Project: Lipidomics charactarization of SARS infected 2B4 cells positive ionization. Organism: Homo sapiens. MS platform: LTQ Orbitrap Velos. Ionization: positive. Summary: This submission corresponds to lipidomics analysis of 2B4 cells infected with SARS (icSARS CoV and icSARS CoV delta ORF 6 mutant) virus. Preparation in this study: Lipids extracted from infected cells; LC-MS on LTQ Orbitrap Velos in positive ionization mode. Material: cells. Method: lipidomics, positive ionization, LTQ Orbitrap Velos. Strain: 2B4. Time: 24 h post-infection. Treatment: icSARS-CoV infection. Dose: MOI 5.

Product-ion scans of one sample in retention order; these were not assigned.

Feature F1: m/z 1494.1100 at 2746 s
732.619(71)
733.688(153)
734.659(936)
748.643(144)
760.636(999)
761.642(194)
762.656(69)
774.669(151)
775.646(38)
917.690(55)
943.731(115)
944.806(92)
1435.180(55)

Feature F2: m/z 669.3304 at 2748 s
277.278(98)
295.303(831)
340.014(277)
613.511(86)
652.283(999)

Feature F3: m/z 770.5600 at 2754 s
184.014(177)
627.601(85)
628.611(221)
629.561(999)
630.317(35)

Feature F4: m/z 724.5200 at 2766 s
361.266(301)
364.246(999)
706.577(165)

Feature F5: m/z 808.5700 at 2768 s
184.074(999)
185.027(35)
625.598(132)
653.622(59)
749.599(695)

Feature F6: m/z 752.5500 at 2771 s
361.264(40)
363.284(288)
364.269(231)
365.267(98)
366.288(45)
388.309(41)
389.331(104)
390.280(999)
391.278(68)
392.286(139)
393.299(143)
394.306(81)
611.594(723)
734.594(244)

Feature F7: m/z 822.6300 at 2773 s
184.029(999)
185.014(47)
639.555(49)
681.592(109)
763.560(142)

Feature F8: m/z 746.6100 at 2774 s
184.022(999)
185.011(147)
186.020(49)
505.366(32)
605.583(207)
703.524(50)

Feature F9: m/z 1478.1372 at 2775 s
718.616(944)
732.619(127)
734.615(231)
744.643(196)
745.663(34)
758.670(41)
760.607(999)
774.654(154)
901.772(51)
943.798(95)
1419.187(76)

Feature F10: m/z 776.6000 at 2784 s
184.010(999)
185.000(252)
186.000(77)
387.266(57)
390.265(167)
392.269(55)
758.581(49)

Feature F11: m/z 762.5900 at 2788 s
183.999(999)
184.998(278)
186.019(106)
378.265(44)

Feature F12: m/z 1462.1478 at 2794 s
718.615(917)
732.625(133)
744.651(999)
758.660(138)
901.697(63)
927.789(64)
1403.171(46)

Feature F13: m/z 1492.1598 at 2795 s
718.645(889)
732.741(307)
744.706(421)
745.702(82)
746.664(235)
747.649(168)
748.647(408)
758.717(60)
760.732(212)
762.701(55)
774.644(999)
788.755(133)
957.790(61)
1433.321(97)

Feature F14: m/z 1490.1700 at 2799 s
719.676(52)
744.689(734)
745.684(837)
746.682(999)
758.704(125)
759.699(114)
760.773(148)
770.740(54)
771.768(75)
772.677(77)
927.732(72)
928.731(69)
929.834(82)
1431.199(65)

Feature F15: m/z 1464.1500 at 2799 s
718.620(689)
719.619(723)
720.607(430)
732.620(145)
733.605(110)
734.664(79)
744.651(490)
745.640(838)
746.657(999)
758.702(66)
759.749(91)
760.666(168)
929.704(79)
1405.218(107)

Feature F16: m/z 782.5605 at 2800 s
184.017(254)
599.546(73)
627.563(999)
628.265(33)
641.588(51)
723.528(437)

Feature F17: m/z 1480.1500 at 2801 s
718.610(520)
719.625(863)
720.644(567)
733.646(133)
734.614(316)
735.693(174)
745.754(171)
746.721(261)
760.657(699)
761.623(999)
762.712(595)
774.654(173)
775.738(139)
1421.230(122)

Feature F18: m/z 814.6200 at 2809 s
184.025(999)
185.011(208)
185.989(50)
629.584(157)
755.544(43)

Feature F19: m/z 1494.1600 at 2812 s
718.651(372)
719.633(650)
720.693(424)
734.621(714)
745.661(254)
746.658(685)
747.674(686)
748.645(839)
749.662(401)
760.584(999)
774.740(535)
775.648(770)
776.652(453)
1435.120(217)

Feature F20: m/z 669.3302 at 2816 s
277.262(86)
295.270(853)
339.999(251)
557.419(41)
613.495(349)
652.248(999)

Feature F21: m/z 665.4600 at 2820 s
552.376(62)
553.360(133)
608.550(264)
609.405(999)
610.184(39)

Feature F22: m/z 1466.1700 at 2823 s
706.538(105)
718.639(405)
719.644(465)
720.637(737)
721.725(185)
734.676(154)
745.722(136)
746.672(999)
747.697(908)
748.689(715)
760.661(220)
761.680(99)
762.729(93)
1407.160(131)

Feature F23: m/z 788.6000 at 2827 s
184.015(999)
185.009(223)
186.015(68)
603.590(211)

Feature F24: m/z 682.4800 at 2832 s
264.239(651)
266.295(93)
283.290(54)
333.244(52)
345.287(151)
502.530(999)
504.485(231)
520.561(220)
536.631(328)
558.551(362)
626.516(85)
664.571(152)
665.527(391)
673.660(81)

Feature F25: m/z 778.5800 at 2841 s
385.291(46)
386.293(86)
387.295(62)
389.321(369)
390.283(999)
392.288(154)
393.303(219)
394.292(116)
637.616(80)
760.623(198)

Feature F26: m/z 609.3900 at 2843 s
355.074(235)
496.301(43)
497.299(93)
552.414(243)
553.341(999)
554.054(43)

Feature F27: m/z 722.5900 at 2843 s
184.017(999)
185.002(304)
186.005(130)
364.252(70)
663.467(386)

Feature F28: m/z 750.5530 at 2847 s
184.026(195)
185.031(76)
186.111(70)
359.261(168)
361.267(157)
364.280(999)
365.344(61)
387.292(489)
390.285(787)
392.314(554)
609.624(112)
663.559(41)
732.630(314)

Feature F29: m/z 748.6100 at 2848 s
184.040(999)
185.041(280)
186.042(107)
364.265(77)
385.275(30)

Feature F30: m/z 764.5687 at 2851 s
184.039(321)
185.096(215)
186.066(158)
373.354(44)
378.277(999)
379.024(86)
387.293(541)
392.330(172)
404.372(167)
406.398(84)
579.675(101)
623.658(618)
663.630(151)
746.647(200)

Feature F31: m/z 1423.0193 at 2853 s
675.910(64)
691.807(164)
703.663(210)
705.662(207)
717.646(79)
718.680(215)
719.631(345)
720.662(999)
734.822(101)
745.763(116)
746.644(93)
901.664(209)
903.881(653)
1364.012(132)

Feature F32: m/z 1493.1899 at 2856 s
720.638(64)
721.613(62)
745.832(31)
746.653(930)
747.655(999)
748.656(38)
760.642(147)
761.639(159)
772.679(73)
773.664(72)
929.704(93)
930.759(78)
1434.259(70)

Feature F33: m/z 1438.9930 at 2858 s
693.660(58)
718.600(538)
719.667(537)
720.613(840)
721.650(999)
732.663(86)
733.719(143)
734.725(141)
735.714(135)
746.754(69)
747.733(83)
902.847(113)
904.749(60)
1380.204(100)

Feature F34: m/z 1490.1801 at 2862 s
718.683(96)
720.696(92)
744.644(623)
745.599(31)
746.662(999)
758.634(113)
760.653(114)
770.659(68)
772.685(156)
927.671(87)
929.694(59)
1431.245(75)

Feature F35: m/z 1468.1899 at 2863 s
720.671(600)
721.654(939)
722.641(545)
734.734(81)
735.685(135)
746.658(557)
747.679(999)
748.652(629)
760.696(84)
761.703(183)
762.669(110)
930.799(83)
931.804(74)
1409.290(122)

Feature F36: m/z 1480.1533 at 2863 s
719.742(56)
720.653(999)
734.634(320)
746.621(389)
747.686(57)
748.631(73)
760.650(786)
761.666(51)
762.690(37)
774.714(152)
903.760(38)
917.755(34)
943.776(96)
1421.270(81)

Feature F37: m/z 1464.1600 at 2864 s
718.591(548)
719.628(32)
720.611(508)
732.615(127)
734.607(59)
744.612(341)
746.651(999)
758.722(48)
760.636(113)
901.779(83)
929.712(50)
1405.211(75)

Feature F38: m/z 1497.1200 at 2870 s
722.688(270)
735.665(278)
736.630(183)
746.813(172)
747.721(399)
748.733(999)
749.646(703)
750.621(482)
761.773(177)
762.709(183)
763.708(175)
774.707(164)
775.755(276)
776.656(329)

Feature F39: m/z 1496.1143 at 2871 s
721.604(272)
722.663(171)
735.677(251)
746.634(243)
747.686(842)
748.643(999)
749.645(658)
750.605(251)
761.683(286)
762.738(287)
763.678(195)
774.769(168)
775.696(229)
1437.259(166)

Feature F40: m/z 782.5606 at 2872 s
184.017(863)
599.554(168)
627.586(728)
641.593(399)
723.554(999)

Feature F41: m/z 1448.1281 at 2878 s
702.692(203)
704.716(338)
718.658(315)
719.677(249)
730.721(548)
732.545(307)
745.055(999)
745.812(225)
746.617(298)
760.811(220)
784.844(210)
885.649(228)
927.835(419)
930.755(360)

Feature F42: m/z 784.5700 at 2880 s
184.009(999)
185.040(34)
629.586(71)
643.680(38)
724.536(149)
725.543(200)

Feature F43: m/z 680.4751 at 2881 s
174.146(74)
176.163(73)
311.161(112)
396.368(173)
475.509(105)
500.667(74)
551.437(143)
568.482(103)
606.412(165)
623.604(278)
624.483(524)
653.443(119)
662.393(464)
663.482(999)

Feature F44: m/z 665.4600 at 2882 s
439.201(37)
440.204(134)
441.206(124)
495.262(129)
496.266(714)
497.269(999)
552.329(288)
553.331(529)
609.395(111)

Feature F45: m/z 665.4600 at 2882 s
552.389(59)
553.366(128)
608.496(220)
609.423(999)
610.129(42)

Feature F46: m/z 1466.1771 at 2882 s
720.632(890)
721.623(35)
734.652(142)
746.658(999)
747.614(58)
748.689(32)
760.636(179)
903.654(72)
929.642(70)
1407.174(62)

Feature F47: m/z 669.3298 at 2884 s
277.263(128)
295.271(957)
339.988(285)
557.488(73)
612.449(68)
613.465(719)
651.668(161)
652.339(999)

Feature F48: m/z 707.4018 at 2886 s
184.042(999)
185.025(137)
322.006(221)
333.356(163)
351.358(647)
566.679(32)
690.346(463)

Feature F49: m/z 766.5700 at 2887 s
184.006(380)
378.277(39)
526.369(41)
625.561(999)
626.192(53)
707.542(215)
723.534(45)

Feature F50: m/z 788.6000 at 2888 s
184.007(999)
184.980(165)
186.008(43)
603.579(181)

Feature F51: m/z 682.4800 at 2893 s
264.329(578)
279.300(77)
311.359(77)
441.374(174)
442.226(308)
504.552(135)
520.623(343)
536.650(99)
562.613(792)
584.638(999)
626.545(187)
664.641(501)
665.554(459)
673.568(115)

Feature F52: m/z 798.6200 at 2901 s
184.024(999)
185.020(177)
186.020(44)
657.577(46)
664.490(32)
755.532(156)

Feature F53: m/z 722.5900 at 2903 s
184.072(999)
185.076(267)
186.077(106)

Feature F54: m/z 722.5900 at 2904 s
184.029(999)
185.012(346)
186.030(140)
364.241(100)
663.495(257)

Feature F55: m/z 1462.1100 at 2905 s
716.700(194)
718.686(999)
720.691(168)
730.690(115)
732.702(221)
742.701(230)
744.706(943)
746.703(412)
758.722(237)
770.737(91)
772.990(107)
786.715(106)
927.789(203)
1403.245(86)

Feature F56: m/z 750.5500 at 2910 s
184.043(156)
185.058(79)
186.040(51)
266.268(31)
359.251(134)
361.300(185)
364.251(999)
365.269(58)
387.306(423)
390.289(658)
392.307(474)
609.598(130)
707.550(292)
732.592(306)

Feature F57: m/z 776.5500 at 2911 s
184.034(55)
385.272(369)
390.303(34)
392.282(999)
393.022(42)
635.575(34)
758.621(151)

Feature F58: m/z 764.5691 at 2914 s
184.042(342)
185.074(119)
186.040(81)
359.261(85)
378.274(999)
379.235(51)
387.309(433)
392.350(40)
404.327(89)
406.320(378)
579.651(58)
623.570(509)
746.591(177)

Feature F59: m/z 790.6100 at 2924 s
184.020(530)
185.002(130)
186.028(40)
406.296(61)
605.583(999)
635.625(32)
649.523(180)
747.548(45)

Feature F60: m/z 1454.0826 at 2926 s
718.659(51)
719.609(65)
720.619(999)
721.782(189)
722.770(112)
733.644(73)
734.636(954)
735.723(78)
746.738(83)
747.712(231)
748.750(185)
761.767(74)
917.807(110)
1395.282(89)

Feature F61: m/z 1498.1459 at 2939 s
718.712(536)
732.670(498)
734.700(631)
735.537(772)
736.633(759)
737.695(551)
746.621(665)
750.697(452)
761.711(575)
762.707(611)
763.566(999)
764.683(877)
766.703(591)
791.620(485)

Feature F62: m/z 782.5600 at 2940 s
184.021(684)
599.524(114)
627.574(179)
641.563(999)
642.270(34)
723.512(619)

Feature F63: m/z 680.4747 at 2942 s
184.079(70)
297.258(38)
311.319(68)
512.334(53)
523.492(34)
538.555(50)
539.585(235)
553.978(38)
568.465(100)
623.562(116)
624.451(999)
625.375(56)
662.512(460)
663.500(279)

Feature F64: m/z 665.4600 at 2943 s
440.205(162)
441.207(119)
495.264(137)
496.267(735)
497.270(999)
551.323(35)
552.329(250)
553.332(547)
609.394(115)

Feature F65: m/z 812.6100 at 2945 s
183.994(999)
184.957(70)
627.546(392)
628.544(38)
752.573(211)
753.557(100)
794.698(30)

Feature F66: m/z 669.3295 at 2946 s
295.279(544)
340.000(180)
557.420(92)
613.468(999)
650.663(39)
651.724(148)
652.363(568)

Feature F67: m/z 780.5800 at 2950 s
184.039(71)
387.300(225)
388.307(434)
389.303(273)
392.323(690)
393.298(999)
394.304(505)
418.326(37)
419.309(66)
420.318(38)
611.576(37)
639.630(269)
761.641(49)
762.636(301)

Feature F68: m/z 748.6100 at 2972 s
184.007(999)
185.000(247)
186.014(85)
364.223(250)
385.269(105)
730.562(56)

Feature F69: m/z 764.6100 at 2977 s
184.005(999)
184.984(317)
186.002(123)
378.248(82)
387.263(38)
623.554(99)

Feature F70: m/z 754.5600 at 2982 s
361.262(63)
362.275(112)
363.265(75)
390.274(42)
392.303(271)
393.297(404)
394.295(235)
418.305(48)
613.568(999)
614.302(34)
736.589(150)

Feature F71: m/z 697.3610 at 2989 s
305.274(163)
323.293(999)
339.984(215)
641.586(40)
680.287(828)

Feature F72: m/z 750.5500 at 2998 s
184.008(60)
185.108(31)
359.248(135)
361.264(172)
364.249(999)
365.246(50)
387.279(443)
390.270(695)
392.273(456)
609.571(153)
707.536(298)
732.613(330)

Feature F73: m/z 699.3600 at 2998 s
305.373(134)
306.314(43)
323.314(763)
324.332(291)
325.328(320)
340.020(96)
341.070(65)
342.096(165)
682.251(999)

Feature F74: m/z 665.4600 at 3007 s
496.267(57)
497.269(77)
551.325(39)
552.329(398)
553.332(922)
608.391(209)
609.395(999)
665.457(368)

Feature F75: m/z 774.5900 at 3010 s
184.039(999)
185.021(116)
385.272(36)
390.275(113)
631.616(40)
632.639(50)
633.615(508)
731.549(326)

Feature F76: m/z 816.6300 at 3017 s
184.026(999)
185.021(206)
186.004(52)
432.319(53)
631.590(117)
757.554(67)

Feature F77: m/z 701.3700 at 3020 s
184.016(188)
306.298(93)
307.378(106)
323.322(261)
324.328(410)
325.322(673)
341.966(155)
343.038(101)
363.207(89)
364.240(274)
365.232(194)
645.472(256)
683.804(373)
684.420(999)

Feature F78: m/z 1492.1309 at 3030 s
605.671(68)
720.719(78)
732.605(538)
734.737(80)
746.750(999)
747.777(97)
748.755(80)
758.671(104)
760.635(761)
772.708(134)
774.779(136)
786.727(66)
972.682(82)
1433.291(104)

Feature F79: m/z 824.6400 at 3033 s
184.036(999)
184.993(110)
625.623(39)
639.696(41)
681.716(30)
682.737(50)
683.643(413)
807.544(44)

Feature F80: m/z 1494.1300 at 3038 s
706.669(401)
720.633(113)
732.574(363)
733.870(155)
734.629(999)
746.666(237)
747.611(365)
748.641(318)
760.626(980)
761.593(155)
762.657(328)
774.741(254)
788.643(366)
1435.216(128)

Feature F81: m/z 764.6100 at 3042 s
184.016(999)
185.007(273)
186.012(135)
378.278(123)
387.283(44)
623.546(183)
746.616(30)

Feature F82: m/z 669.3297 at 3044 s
277.249(81)
295.241(900)
311.300(70)
339.878(246)
473.269(96)
529.376(153)
545.612(51)
557.388(147)
595.416(107)
612.453(139)
613.452(999)
650.759(67)
651.724(801)
652.361(623)

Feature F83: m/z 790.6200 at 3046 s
184.042(999)
185.023(240)
186.009(75)
406.325(58)
605.600(310)
649.582(69)

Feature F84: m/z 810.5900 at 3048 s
184.046(999)
185.033(43)
625.610(86)
627.607(164)
655.649(91)
669.673(59)
750.661(96)
751.599(951)

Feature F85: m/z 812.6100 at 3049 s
183.994(936)
184.964(83)
627.562(999)
628.587(49)
752.559(178)
753.567(143)
794.680(82)

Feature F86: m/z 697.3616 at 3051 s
305.274(185)
323.313(999)
339.992(254)
679.424(66)
680.349(736)

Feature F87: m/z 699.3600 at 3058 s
305.339(89)
340.171(99)
341.157(78)
342.008(209)
643.493(31)
680.915(56)
682.333(999)

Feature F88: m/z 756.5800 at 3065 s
95.085(50)
146.981(55)
184.073(999)
294.314(45)
295.318(49)
363.288(233)
364.291(414)
365.294(268)
392.291(58)
393.294(100)
394.297(59)

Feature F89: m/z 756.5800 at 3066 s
184.017(89)
363.301(172)
364.293(364)
365.285(280)
366.250(44)
392.308(648)
393.303(999)
394.308(575)
615.623(258)
697.544(139)
738.632(325)

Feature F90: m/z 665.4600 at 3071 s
552.363(55)
553.362(122)
608.472(222)
609.411(999)
610.134(39)

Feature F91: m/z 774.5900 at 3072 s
184.028(999)
185.021(73)
385.358(58)
390.281(145)
633.626(226)
731.571(146)
